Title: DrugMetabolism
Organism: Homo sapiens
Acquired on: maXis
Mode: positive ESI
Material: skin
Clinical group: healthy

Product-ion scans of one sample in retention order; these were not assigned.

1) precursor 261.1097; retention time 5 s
135.9437	4
221.9274	4
230.0719	7
241.8954	4
254.9563	6
261.1089	100

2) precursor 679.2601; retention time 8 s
293.9573	4
337.0066	5
337.0681	3
337.1040	88
338.1060	13
339.1078	5
365.1365	100
366.0949	4
366.1387	29
366.2009	3
367.1079	4
376.8265	6
438.7618	5
467.9942	6
471.8633	6
510.1968	5
533.9346	5
540.4824	6
578.4709	4
587.0443	7
591.0993	5
593.7614	4

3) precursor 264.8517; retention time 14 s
80.9414	14
82.9376	5
119.9999	6
122.0696	18
138.9014	5
143.0270	4
144.0470	3
150.0104	20
163.0096	5
202.9498	4
203.0513	100
204.0221	5
204.0535	13
206.8847	5
208.8927	4
209.9681	3
216.9936	3
224.0674	5
227.0465	4
232.1163	4
263.0729	9
263.1139	5

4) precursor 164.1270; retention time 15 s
102.0857	8
105.0284	19
115.0367	6
117.0724	4
119.0450	4
120.1006	4
121.0646	8
164.1269	100

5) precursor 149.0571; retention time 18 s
84.0346	2
85.0170	2
91.0336	3
94.0326	3
102.0505	9
103.0584	5
105.0303	20
106.0355	3
120.0611	2
124.0259	2
130.0415	6
135.0120	2
140.0199	2
149.0574	100

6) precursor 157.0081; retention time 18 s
79.9961	5
110.0648	20
120.0274	8
121.0090	9
128.0201	16
133.0104	4
138.0559	5
139.0004	4
139.0608	7
140.0492	7
148.9975	6
157.0071	100

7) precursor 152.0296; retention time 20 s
106.0439	6
107.0418	7
110.0317	8
110.9702	5
124.0775	5
128.0188	6
128.9855	12
136.0134	6
146.9922	16
150.0196	8
152.0303	100

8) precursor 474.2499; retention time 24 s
86.0927	27
87.0977	2
105.0334	3
132.0739	2
132.0988	100
133.0963	5
162.0761	2
163.0729	32
164.0726	2
208.9940	2
261.0949	2
262.0923	2
262.1108	3
277.0150	2
298.0124	2
311.1320	3
330.0194	3
337.1056	8
338.1019	5
344.1650	2
347.0752	3
363.0824	2

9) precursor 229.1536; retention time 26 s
105.0284	3
114.0565	2
128.9466	3
129.0467	2
129.1130	2
132.0991	2
139.9630	2
142.0843	2
145.9262	3
147.0525	2
149.0568	12
154.0191	2
166.0483	3
169.1095	2
170.0871	2
171.0593	3
184.0591	3
186.9699	2
191.0225	2
207.0945	2
211.1057	3
229.1539	100

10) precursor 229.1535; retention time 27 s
102.9392	2
113.9604	2
131.0150	2
131.9707	2
142.0865	8
149.0570	16
161.9525	2
163.9491	2
172.9801	2
184.0614	3
186.0748	2
186.9547	1
189.0969	2
208.9762	2
211.0522	2
211.0872	1
229.1533	100

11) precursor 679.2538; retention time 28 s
127.0388	4
183.0976	6
233.0784	3
236.0025	3
326.9362	3
337.1011	27
337.1522	4
338.1047	13
339.1174	4
365.1374	100
366.1327	17
367.1360	5
375.0542	4
406.9562	4
414.1691	4
462.9830	4
475.8908	4
503.1316	5
519.9701	4
520.9184	3
584.0518	5
585.0175	4

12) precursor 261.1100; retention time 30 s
84.0360	8
84.0761	5
97.0609	7
110.0658	5
111.0959	6
116.0654	4
116.9593	6
138.0370	5
139.0684	9
142.0450	6
154.9282	6
173.0014	5
185.1345	5
186.9905	7
197.0293	4
216.1243	7
229.9990	6
231.0242	7
237.0235	6
252.1345	4
255.0384	7
261.1079	100

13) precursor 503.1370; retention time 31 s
102.0503	8
139.0324	6
160.9794	6
229.1000	6
233.0758	8
233.1172	7
237.0429	8
265.1428	9
267.9612	6
288.9857	6
331.2365	5
332.0887	6
336.0883	10
337.0944	6
341.0835	23
350.0696	6
401.0800	9
403.9478	6
435.0135	7
457.1008	6
500.0968	7
503.1373	100

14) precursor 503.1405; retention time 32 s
149.0558	6
161.9977	11
178.0194	7
189.1232	6
201.9816	6
203.0513	9
212.0343	8
249.0628	6
261.0673	12
271.0440	13
288.0015	8
289.0432	8
302.0957	7
324.0324	6
331.2086	8
341.0821	36
342.0905	9
373.2856	6
388.9804	6
406.9573	7
428.2125	7
503.1367	100

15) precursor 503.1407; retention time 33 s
102.0828	9
198.0849	8
219.0019	8
241.0783	9
243.0897	7
244.1221	7
259.0681	7
261.0699	7
267.1253	8
289.0618	8
309.0604	7
328.9609	7
337.1079	8
341.0839	16
350.1500	7
356.0153	7
367.9879	7
375.0690	7
411.1259	9
426.9615	7
490.2372	7
503.1414	100

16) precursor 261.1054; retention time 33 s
97.0252	3
130.0608	4
141.0867	5
145.0451	3
161.9957	5
171.9924	3
185.0365	6
186.0524	4
190.0242	4
197.0794	4
200.0649	3
200.8225	5
209.0741	5
213.0420	4
213.9833	4
214.1868	5
253.0143	4
261.1093	100

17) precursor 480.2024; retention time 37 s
120.0759	55
149.0558	9
166.0847	100
167.0850	21
169.0972	6
182.0601	5
199.0686	3
247.9803	3
249.0414	4
262.0782	4
267.1367	4
333.0623	4
337.1059	19
342.9987	3
358.9896	3
371.9478	3
374.0474	4
379.1177	5
426.8289	6
438.2687	4
454.8389	3
478.1170	3

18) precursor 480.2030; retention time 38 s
91.0517	4
120.0768	39
121.0767	6
149.0554	4
166.0845	100
167.0888	11
227.0001	2
236.1101	3
301.0553	2
313.1215	2
337.1057	8
338.1101	3
340.9205	2
389.0487	2
409.0489	2
417.1331	2
431.7061	2
444.1864	2
448.8950	2
460.1883	2
462.1637	2
478.1577	3

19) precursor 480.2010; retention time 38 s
107.0385	2
120.0508	2
120.0757	31
149.0584	4
166.0848	100
167.0854	11
186.9594	1
215.0673	1
226.1596	1
233.0704	1
263.1377	1
283.0316	2
285.0969	1
333.9682	2
337.1036	12
359.0419	2
361.9409	2
369.1008	2
393.1124	1
407.1062	3
410.8693	1
428.8516	1

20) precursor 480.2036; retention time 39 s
120.0779	27
122.0838	2
131.0421	2
149.0562	2
166.0302	2
166.0845	100
167.0864	11
168.0829	2
244.0191	2
253.1397	3
293.1109	2
316.9632	2
337.1051	8
339.1454	2
359.1366	2
365.1710	2
380.0765	2
389.0930	2
408.9767	2
410.0836	2
445.0097	2
476.6629	2

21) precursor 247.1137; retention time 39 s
105.0263	8
114.0856	10
150.0506	5
160.9967	15
166.9606	7
187.0017	7
194.0782	8
206.0648	7
224.9285	8
229.0748	8
229.1202	25
229.9802	5
242.9828	6
245.1065	7
247.1164	100

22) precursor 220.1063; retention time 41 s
95.0496	8
98.9680	5
117.0661	5
130.0463	5
132.0755	9
132.0990	8
133.0141	7
133.0784	8
145.0092	12
157.0136	5
159.0872	6
159.1177	6
160.9974	5
175.0001	6
176.1154	100
177.1185	12
190.9736	5
198.0118	11
208.0556	9
212.9822	7
218.0688	9
220.1049	23

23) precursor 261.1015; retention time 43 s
86.0885	61
87.0577	54
130.0787	51
133.0595	61
157.1108	51
177.1186	100
190.9879	61
196.0647	59
202.1088	59
206.0463	49
206.9724	73
214.1363	78
219.0456	68
224.0473	46
225.1201	68
240.1537	85
245.1338	71

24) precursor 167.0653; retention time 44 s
105.0307	6
120.0771	24
143.9965	12
149.0136	5
167.0661	100

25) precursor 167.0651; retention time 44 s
84.9541	12
102.9695	6
104.0237	5
105.0344	7
110.0262	7
120.0747	31
121.9887	4
123.9811	5
125.9766	4
125.9945	5
126.0269	6
126.9863	5
131.0467	5
134.0507	6
139.0729	6
142.9961	4
146.0406	4
149.0280	5
149.0610	8
162.0027	4
167.0676	100

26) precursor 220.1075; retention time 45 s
82.0638	3
86.0924	9
94.0605	7
95.0540	4
105.0295	6
132.0771	4
132.0974	11
133.0049	3
148.0806	3
152.0405	4
159.0016	3
173.1273	9
175.0853	3
176.0126	4
176.1173	100
177.1177	13
178.1235	3
180.0591	4
197.0110	4
209.0163	3
215.9904	3
220.1088	16

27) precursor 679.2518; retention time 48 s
182.0676	2
241.1058	2
331.0053	2
337.1031	30
337.7465	2
338.1080	15
365.0289	2
365.1354	100
365.6850	2
366.0246	3
366.1441	23
367.1489	5
368.1502	2
371.0378	2
467.1924	2
483.0468	2
485.0465	2
489.9313	2
540.9982	2
560.0288	3
639.8757	2
664.1030	2

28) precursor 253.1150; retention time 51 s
105.0277	12
120.0078	8
120.9068	7
139.0469	39
164.8959	6
195.0475	13
235.1085	8
251.1166	7
253.1181	100

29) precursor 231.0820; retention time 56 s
86.0940	15
105.0311	47
105.1358	16
117.9276	21
143.1177	15
144.9578	12
149.1339	11
158.9902	16
160.9861	26
188.1156	22
189.1273	16
189.9294	12
197.0147	12
206.9598	14
207.0293	12
208.9740	14
215.0462	12
215.0857	12
218.0693	20
221.0342	15
226.9600	17
231.0812	100

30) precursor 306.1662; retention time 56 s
86.0914	14
102.0506	4
103.0535	2
129.0627	6
132.0990	24
133.1031	4
147.0737	49
148.0761	4
155.1146	3
157.0570	3
173.1273	5
175.0690	100
176.0740	8
183.1101	4
201.1236	6
219.1328	53
220.1364	6
229.1186	5
258.1474	3
270.1468	5
288.1553	21
306.1667	26
